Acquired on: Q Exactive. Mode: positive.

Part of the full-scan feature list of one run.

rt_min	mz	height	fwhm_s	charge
10.19	130.090	4.9e4	27	-
10.21	139.052	2.4e5	6	-
10.21	316.055	8.0e4	16	-
10.21	814.132	7.5e4	16	-
10.21	153.066	4.7e4	51	-
10.21	207.124	4.1e4	67	-
10.21	277.199	3.9e4	57	-
10.21	160.097	3.8e4	13	-
10.24	792.151	1.4e5	15	1
10.24	652.052	9.7e4	18	-
10.24	434.334	4.3e4	19	-
10.24	331.002	4.2e4	134	-
10.26	626.112	2.9e5	15	1
10.26	625.114	2.4e5	15	-
10.26	405.009	1.8e5	13	-
10.26	406.005	1.5e5	13	-
10.26	756.138	1.1e5	16	1
10.26	755.140	1.0e5	15	-
10.26	70.065	6.4e4	7	-
10.26	325.056	6.2e4	10	-
10.26	420.072	5.4e4	16	-
10.26	320.061	5.3e4	10	-
10.26	324.059	4.5e4	18	-
10.26	96.044	4.0e4	21	-
10.29	138.055	5.1e5	15	1
10.29	630.070	3.4e5	18	-
10.29	185.071	3.1e5	10	-
10.29	422.035	2.1e5	13	-
10.29	323.108	1.8e5	16	-
10.29	287.087	1.5e5	15	-
10.29	423.032	1.5e5	15	-
10.29	791.153	9.1e4	15	-
10.29	306.075	7.7e4	15	-
10.29	616.151	7.3e4	13	-
10.29	615.153	6.4e4	16	-
10.29	167.082	5.1e4	33	-
10.29	147.092	4.0e4	50	-
10.31	187.073	3.8e5	12	1
10.31	139.052	3.7e5	7	-
10.31	338.119	2.4e5	18	-
